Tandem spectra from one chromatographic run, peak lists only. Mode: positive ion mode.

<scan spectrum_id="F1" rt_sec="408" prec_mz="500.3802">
<mz>57.0712 59.0512 85.1033 117.0908 129.0549 175.1325 195.0355 233.1750 262.1827 274.9383 291.2167 297.2445 309.2237 315.2495 360.9446 374.9747 386.9963 440.3275 465.3022 465.4269 482.3126 483.3505 483.4411 498.7835 500.3772</mz>
<rel_int>1 6 2 7 3 8 2 6 2 1 3 5 2 2 2 3 2 1 1 3 2 50 29 3 100</rel_int>
</scan>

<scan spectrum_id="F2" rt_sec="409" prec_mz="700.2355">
<mz>147.0656 149.0438 221.0827 223.0624 266.9972 281.0511 297.0806 299.0618 326.9672 341.0179 355.0705 369.1266 371.0998 400.9843 415.0363 427.2998 429.0841 441.3196 445.1137 489.0565 503.1081 537.4846 551.5013 577.1251 580.5358 593.1581 602.5218 700.2333</mz>
<rel_int>5 3 12 4 8 18 3 3 5 7 49 3 33 21 14 2 5 4 6 12 8 12 4 24 18 100 18 75</rel_int>
</scan>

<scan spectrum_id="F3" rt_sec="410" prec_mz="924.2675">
<mz>147.0641 221.0809 223.0643 266.9984 281.0505 285.0042 297.0789 341.0143 355.0698 359.0287 371.1012 415.0393 429.0873 445.1200 503.0956 519.1356 577.1263 593.1527 651.1395 889.2275 924.2668</mz>
<rel_int>1 1 2 2 4 1 2 6 23 1 18 1 19 13 3 3 1 1 1 12 100</rel_int>
</scan>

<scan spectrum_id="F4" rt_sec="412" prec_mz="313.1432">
<mz>59.0619 65.0431 91.0547 118.0872 119.0886 133.0977 149.0232 167.8481 205.0875 210.8671 239.0746 295.2251 296.1956 296.2272 313.1470</mz>
<rel_int>3 4 80 5 4 2 100 5 28 3 2 6 5 4 53</rel_int>
</scan>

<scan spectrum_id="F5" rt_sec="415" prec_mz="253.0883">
<mz>59.0629 114.9516 116.9678 134.9776 152.9885 195.0356 253.0888</mz>
<rel_int>38 2 59 5 2 100 14</rel_int>
</scan>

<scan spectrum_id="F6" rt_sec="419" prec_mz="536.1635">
<mz>73.0492 147.0650 149.0448 207.0322 221.0836 223.0645 265.0186 281.0508 299.0599 326.9648 341.0163 415.0360 503.1065 519.1362 536.1644</mz>
<rel_int>2 9 3 2 5 2 4 76 10 12 8 21 30 25 100</rel_int>
</scan>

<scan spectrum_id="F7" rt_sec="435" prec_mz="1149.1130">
<mz>264.2679 516.5106 534.5224 552.5325 597.5915 1104.0590 1149.1176</mz>
<rel_int>5 5 100 87 18 19 14</rel_int>
</scan>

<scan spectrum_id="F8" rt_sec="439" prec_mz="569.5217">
<mz>59.0631 59.0849 169.0204 195.0342 282.2742 309.2224 345.1443 357.2398 375.2529 375.3071 401.2140 448.9933 450.0022 450.9788 492.3561 509.0082 509.1742 509.2146 524.5074 552.4176 552.4453 552.4973 552.5280 569.5233</mz>
<rel_int>34 1 1 1 2 1 1 2 3 1 1 4 1 1 2 4 1 1 1 1 3 2 1 100</rel_int>
</scan>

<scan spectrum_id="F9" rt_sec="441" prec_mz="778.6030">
<mz>59.0631 184.0738 579.5325 720.5515 743.6318 762.6017 778.6029</mz>
<rel_int>2 4 50 27 1 3 100</rel_int>
</scan>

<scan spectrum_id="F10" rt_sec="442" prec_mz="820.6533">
<mz>184.0729 762.5977 820.6507</mz>
<rel_int>11 100 15</rel_int>
</scan>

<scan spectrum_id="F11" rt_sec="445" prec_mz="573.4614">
<mz>59.0634 116.9701 195.0361 217.0142 299.2209 300.2251 328.2934 356.2905 379.1553 383.3109 383.3329 384.3181 408.9406 411.0411 440.3843 467.4256 468.4133 469.2704 492.3411 512.9897 513.1665 556.4382 556.5114 573.4657</mz>
<rel_int>27 1 12 2 1 2 1 1 1 1 1 3 2 2 1 1 3 1 1 1 1 1 1 100</rel_int>
</scan>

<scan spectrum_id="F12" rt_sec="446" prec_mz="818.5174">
<mz>445.2017 488.2454 579.5323 715.4540 758.4993 776.5001 818.5217</mz>
<rel_int>4 3 4 18 100 6 43</rel_int>
</scan>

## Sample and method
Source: Homo sapiens
Run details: material: lipid standards; method: positive mode; run type: standard
Title: Metabolomics Workbench ST000695 - GNPS - Pilot metabolomics study of aromatase inhibitor associated arthralgias
Keywords: Metabolomics Workbench, ST000695, MS analysis
